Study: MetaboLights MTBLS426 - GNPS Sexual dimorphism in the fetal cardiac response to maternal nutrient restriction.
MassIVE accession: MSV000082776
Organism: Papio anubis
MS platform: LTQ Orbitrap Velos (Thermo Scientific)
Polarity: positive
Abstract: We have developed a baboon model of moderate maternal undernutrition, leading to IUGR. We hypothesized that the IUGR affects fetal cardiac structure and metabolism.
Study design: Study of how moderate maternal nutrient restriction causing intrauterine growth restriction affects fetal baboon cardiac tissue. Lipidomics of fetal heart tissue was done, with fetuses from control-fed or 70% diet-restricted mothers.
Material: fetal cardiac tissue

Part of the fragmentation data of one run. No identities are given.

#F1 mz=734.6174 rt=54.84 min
"mass","relative abundance"
"183.988","999"
"185.007","246"
"185.988","143"
"715.725","61"
"716.705","82"

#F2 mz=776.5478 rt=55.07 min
"mass","relative abundance"
"184.037","103"
"385.358","179"
"386.358","347"
"387.356","215"
"390.334","650"
"391.333","999"
"392.342","503"
"635.624","104"
"733.674","96"
"757.636","128"
"758.698","428"

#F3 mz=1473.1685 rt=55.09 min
"mass","relative abundance"
"731.753","713"
"742.715","935"
"756.746","99"
"925.793","999"

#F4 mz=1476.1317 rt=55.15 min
"mass","relative abundance"
"734.738","968"
"742.753","999"
"748.770","133"
"756.793","119"
"917.834","71"
"925.807","65"
"1417.257","54"

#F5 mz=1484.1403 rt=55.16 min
"mass","relative abundance"
"742.755","611"
"743.769","999"
"744.749","435"
"756.760","75"
"757.785","129"
"758.861","56"
"926.847","65"
"1427.344","41"

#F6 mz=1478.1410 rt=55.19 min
"mass","relative abundance"
"734.809","809"
"735.760","927"
"736.739","276"
"742.803","790"
"743.760","999"
"744.730","324"
"748.735","106"
"749.759","135"
"756.748","89"
"757.770","134"
"917.817","53"
"918.814","77"
"1418.329","64"
"1419.267","64"

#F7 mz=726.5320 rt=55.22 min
"mass","relative abundance"
"361.330","225"
"362.344","333"
"363.362","118"
"364.321","999"
"365.297","986"
"366.284","259"
"707.632","391"
"708.654","205"

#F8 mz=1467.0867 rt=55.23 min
"mass","relative abundance"
"731.726","416"
"732.724","779"
"733.740","437"
"734.720","483"
"735.725","958"
"736.722","534"
"749.878","123"
"750.787","76"
"915.832","41"
"917.211","243"
"917.864","515"
"918.775","999"
"919.861","772"
"1408.331","72"

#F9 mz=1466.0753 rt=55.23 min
"mass","relative abundance"
"731.758","581"
"732.781","511"
"734.752","915"
"735.736","565"
"748.790","104"
"749.812","62"
"917.771","999"
"918.834","807"

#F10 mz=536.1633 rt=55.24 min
"mass","relative abundance"
"147.066","108"
"149.045","639"
"167.056","109"
"221.085","158"
"223.064","113"
"225.043","65"
"239.095","59"
"281.051","999"
"299.062","886"
"326.966","149"
"341.018","155"
"344.977","297"
"359.029","145"
"415.037","395"

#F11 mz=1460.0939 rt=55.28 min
"mass","relative abundance"
"502.267","42"
"716.806","97"
"717.776","322"
"718.775","999"
"731.694","42"
"732.649","131"
"742.803","725"
"743.871","121"
"744.815","205"
"756.905","190"
"901.686","80"
"908.440","47"

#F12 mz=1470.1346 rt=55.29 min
"mass","relative abundance"
"734.846","744"
"735.761","999"
"736.708","326"
"748.757","105"
"749.766","135"
"750.748","47"
"918.803","60"

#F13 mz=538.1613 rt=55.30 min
"mass","relative abundance"
"149.045","929"
"151.041","229"
"167.055","167"
"281.051","819"
"282.051","387"
"283.048","975"
"299.061","710"
"300.062","345"
"301.059","894"
"343.015","205"
"346.974","324"
"361.026","212"
"416.037","166"
"417.035","999"

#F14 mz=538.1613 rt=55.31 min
"mass","relative abundance"
"281.105","96"
"282.101","54"
"283.111","141"
"299.049","41"
"301.118","49"
"505.260","528"
"520.258","50"
"521.256","999"

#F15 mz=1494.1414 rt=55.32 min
"mass","relative abundance"
"734.685","799"
"735.700","154"
"748.779","123"
"760.691","999"
"761.713","175"
"774.729","119"
"917.707","51"
"943.837","59"
"1435.264","61"

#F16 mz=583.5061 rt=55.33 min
"mass","relative abundance"
"135.095","46"
"201.144","48"
"203.172","87"
"261.273","66"
"267.225","60"
"269.238","188"
"279.330","999"
"285.353","158"
"287.269","52"
"547.659","58"
"565.646","306"

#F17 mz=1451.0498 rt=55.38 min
"mass","relative abundance"
"362.333","100"
"364.242","350"
"365.367","256"
"366.378","125"
"584.791","141"
"716.725","190"
"724.673","349"
"725.640","999"
"726.692","652"
"727.704","274"
"734.747","147"
"947.902","100"
"948.995","245"
"949.967","155"

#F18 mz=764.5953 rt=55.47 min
"mass","relative abundance"
"184.073","999"
"185.077","422"
"186.078","415"
"187.081","78"

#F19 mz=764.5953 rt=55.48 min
"mass","relative abundance"
"184.042","999"
"185.019","482"
"186.009","506"
"187.064","99"
"705.627","696"

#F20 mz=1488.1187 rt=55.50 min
"mass","relative abundance"
"704.694","74"
"742.702","313"
"743.816","326"
"744.786","999"
"745.850","532"
"746.749","397"
"754.776","97"
"756.823","106"
"757.768","169"
"758.843","75"
"926.961","118"
"940.952","73"
"1134.296","79"
"1429.156","171"

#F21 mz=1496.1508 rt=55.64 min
"mass","relative abundance"
"734.795","697"
"735.802","990"
"736.790","398"
"748.800","107"
"749.760","157"
"750.875","67"
"760.821","716"
"761.822","999"
"762.829","497"
"774.834","98"
"775.825","139"
"776.815","64"
"944.896","65"
"1437.440","86"

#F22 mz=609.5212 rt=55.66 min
"mass","relative abundance"
"161.101","112"
"171.095","94"
"201.134","112"
"203.259","142"
"267.308","105"
"269.307","286"
"271.320","118"
"279.304","757"
"285.274","281"
"305.325","999"
"517.677","278"
"535.652","172"
"573.705","141"
"591.673","809"

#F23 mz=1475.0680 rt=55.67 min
"mass","relative abundance"
"364.363","205"
"531.398","190"
"715.753","335"
"725.813","548"
"731.610","459"
"732.773","600"
"740.892","377"
"743.788","999"
"744.826","672"
"750.723","711"
"768.776","255"
"845.803","207"
"926.676","393"
"927.896","842"

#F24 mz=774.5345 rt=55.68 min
"mass","relative abundance"
"120.967","61"
"164.008","124"
"184.073","378"
"185.076","58"
"198.089","999"
"385.273","82"
"633.509","113"
"730.483","44"
"731.490","304"

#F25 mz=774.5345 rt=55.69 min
"mass","relative abundance"
"184.077","386"
"185.030","69"
"198.054","378"
"385.384","324"
"390.376","999"
"632.699","108"
"633.774","49"
"650.709","46"
"730.685","590"
"731.695","217"
"756.684","178"

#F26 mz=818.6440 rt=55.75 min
"mass","relative abundance"
"184.037","999"
"283.314","197"
"526.452","46"
"552.475","72"
"633.851","46"
"677.751","126"
"759.774","46"
"760.782","108"

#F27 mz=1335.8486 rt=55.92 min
"mass","relative abundance"
"628.767","815"
"871.667","219"
"953.068","253"
"967.891","284"
"969.993","459"
"970.984","573"
"971.781","493"
"975.703","207"
"1066.038","232"
"1114.861","362"
"1130.044","238"
"1132.966","295"
"1173.138","403"
"1318.005","999"

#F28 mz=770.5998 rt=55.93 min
"mass","relative abundance"
"184.010","999"
"184.977","143"
"185.993","41"
"628.697","79"
"629.670","340"

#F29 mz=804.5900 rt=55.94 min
"mass","relative abundance"
"184.042","942"
"550.438","153"
"605.686","999"
"619.689","181"
"745.615","68"

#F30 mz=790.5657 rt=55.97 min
"mass","relative abundance"
"183.974","999"
"184.935","52"
"550.442","99"
"605.662","947"
"649.649","241"
"730.644","145"
"731.615","351"
"747.638","129"

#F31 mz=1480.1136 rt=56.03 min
"mass","relative abundance"
"718.811","310"
"719.664","259"
"720.758","999"
"734.758","191"
"744.655","127"
"746.796","264"
"747.584","75"
"748.599","98"
"760.818","310"
"761.731","479"
"775.798","223"
"806.000","54"
"859.764","65"
"943.878","297"

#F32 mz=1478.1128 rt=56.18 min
"mass","relative abundance"
"717.617","93"
"718.744","531"
"734.735","306"
"735.843","425"
"736.743","269"
"742.644","162"
"743.707","383"
"744.665","999"
"760.752","466"
"761.742","180"
"774.835","254"
"917.785","80"
"944.761","82"
"1419.264","153"

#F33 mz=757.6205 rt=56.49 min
"mass","relative abundance"
"184.057","999"
"616.673","176"
"697.631","94"
"698.640","61"
"739.778","141"

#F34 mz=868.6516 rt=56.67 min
"mass","relative abundance"
"504.543","130"
"586.542","44"
"683.752","396"
"808.814","125"
"810.776","999"

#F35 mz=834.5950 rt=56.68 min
"mass","relative abundance"
"183.992","999"
"650.661","133"
"651.664","83"
"773.722","76"
"774.672","754"
"775.663","448"

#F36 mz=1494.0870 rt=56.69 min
"mass","relative abundance"
"627.643","72"
"734.721","999"
"748.690","146"
"760.735","901"
"761.727","41"
"768.745","51"
"774.831","143"
"917.902","50"
"943.880","61"
"1435.355","48"

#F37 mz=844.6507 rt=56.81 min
"mass","relative abundance"
"183.971","999"
"283.343","192"
"307.335","118"
"526.531","49"
"578.579","101"
"659.732","272"
"703.788","373"
"785.857","59"
"786.844","844"
"826.691","41"

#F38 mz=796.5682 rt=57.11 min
"mass","relative abundance"
"184.022","493"
"184.980","72"
"653.699","101"
"654.722","442"
"655.697","999"

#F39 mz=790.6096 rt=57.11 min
"mass","relative abundance"
"120.966","45"
"164.008","87"
"184.073","999"
"185.077","307"
"186.078","275"
"187.081","49"
"627.535","58"
"649.517","230"

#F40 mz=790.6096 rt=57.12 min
"mass","relative abundance"
"184.028","999"
"185.007","351"
"186.012","243"
"649.651","555"
"731.642","60"
"747.638","551"

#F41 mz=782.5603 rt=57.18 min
"mass","relative abundance"
"184.025","999"
"184.943","61"
"599.667","227"
"627.660","897"
"641.700","156"
"722.862","65"
"723.654","936"

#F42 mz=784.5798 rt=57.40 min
"mass","relative abundance"
"184.025","999"
"185.010","52"
"600.661","75"
"642.672","98"
"643.697","64"
"723.737","51"
"724.666","398"
"725.639","125"

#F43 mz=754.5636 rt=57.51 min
"mass","relative abundance"
"120.966","85"
"164.008","228"
"184.073","742"
"266.285","61"
"267.288","57"
"364.260","120"
"365.264","148"
"366.263","76"
"389.304","463"
"390.308","999"
"391.311","751"
"591.533","129"
"613.515","245"
"711.490","83"

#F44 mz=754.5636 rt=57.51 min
"mass","relative abundance"
"364.365","852"
"365.352","999"
"366.353","514"
"389.427","267"
"390.431","523"
"391.418","371"
"613.730","72"
"711.650","56"
"735.727","74"
"736.762","367"

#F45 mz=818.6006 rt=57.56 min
"mass","relative abundance"
"184.084","999"
"550.490","181"
"633.784","140"
"758.645","53"
"759.726","59"

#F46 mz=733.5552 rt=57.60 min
"mass","relative abundance"
"184.047","139"
"591.862","101"
"592.707","999"

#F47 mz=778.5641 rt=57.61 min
"mass","relative abundance"
"385.459","282"
"386.398","387"
"387.385","105"
"392.439","976"
"393.307","999"
"394.268","208"
"759.670","275"
"760.654","151"

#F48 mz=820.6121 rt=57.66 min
"mass","relative abundance"
"184.016","999"
"185.033","218"
"186.018","63"
"550.464","46"
"551.491","145"
"552.529","59"

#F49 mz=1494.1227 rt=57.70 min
"mass","relative abundance"
"718.759","674"
"719.749","978"
"720.743","394"
"732.817","111"
"733.811","242"
"734.733","983"
"748.813","174"
"760.790","999"
"774.757","960"
"775.789","987"
"776.850","734"
"789.917","201"
"1240.147","215"
"1435.328","168"

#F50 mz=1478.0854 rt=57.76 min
"mass","relative abundance"
"718.774","864"
"732.778","125"
"734.867","53"
"744.849","59"
"760.007","78"
"760.792","999"
"774.779","175"
"943.857","88"
"1419.334","60"

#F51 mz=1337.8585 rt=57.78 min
"mass","relative abundance"
"615.705","118"
"631.016","149"
"792.926","242"
"955.014","173"
"955.740","112"
"969.983","141"
"971.065","545"
"971.963","762"
"972.995","412"
"1116.963","449"
"1134.049","999"
"1135.195","230"
"1176.063","154"
"1320.158","900"

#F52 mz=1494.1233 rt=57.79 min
"mass","relative abundance"
"653.771","242"
"719.775","371"
"720.841","535"
"735.845","818"
"736.800","304"
"748.851","671"
"760.824","517"
"761.832","650"
"762.828","407"
"775.792","475"
"776.831","999"
"777.867","534"
"778.773","344"
"1464.246","234"

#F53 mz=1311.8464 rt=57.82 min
"mass","relative abundance"
"467.396","218"
"604.628","645"
"606.473","340"
"622.624","398"
"768.476","219"
"788.914","239"
"929.001","441"
"946.893","341"
"954.575","212"
"1091.033","723"
"1108.788","509"
"1149.749","432"
"1200.058","151"
"1294.067","999"

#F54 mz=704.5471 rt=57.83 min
"mass","relative abundance"
"95.085","44"
"121.101","51"
"184.073","538"
"185.077","51"
"266.283","76"
"267.287","97"
"313.274","73"
"314.278","108"
"339.289","497"
"340.293","999"
"341.296","590"
"364.260","82"
"365.264","115"
"366.268","89"

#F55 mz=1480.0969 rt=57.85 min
"mass","relative abundance"
"718.768","640"
"719.837","898"
"720.768","442"
"733.845","137"
"734.847","199"
"735.787","225"
"744.959","101"
"745.843","245"
"746.740","131"
"760.775","688"
"761.791","999"
"762.784","470"
"776.847","138"
"1421.445","147"

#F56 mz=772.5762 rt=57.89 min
"mass","relative abundance"
"184.055","413"
"629.752","87"
"630.786","193"
"631.749","999"

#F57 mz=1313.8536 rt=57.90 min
"mass","relative abundance"
"502.478","115"
"604.897","243"
"606.835","114"
"626.241","174"
"930.043","448"
"930.914","312"
"947.798","245"
"973.098","128"
"973.943","125"
"1092.086","134"
"1092.985","272"
"1111.050","813"
"1152.218","554"
"1295.954","999"

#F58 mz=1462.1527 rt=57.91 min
"mass","relative abundance"
"718.706","924"
"732.718","110"
"744.726","999"
"758.732","129"
"901.787","59"
"927.751","82"
"1403.199","56"

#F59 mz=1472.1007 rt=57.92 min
"mass","relative abundance"
"364.291","78"
"561.916","41"
"629.739","941"
"702.742","418"
"728.895","67"
"754.772","62"
"769.052","88"
"770.649","999"
"818.775","63"
"873.662","58"
"910.737","99"
"993.064","63"
"1392.322","72"
"1413.080","72"

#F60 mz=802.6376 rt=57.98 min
"mass","relative abundance"
"184.026","365"
"385.341","299"
"418.373","999"
"744.823","56"
"758.772","46"
"784.733","154"
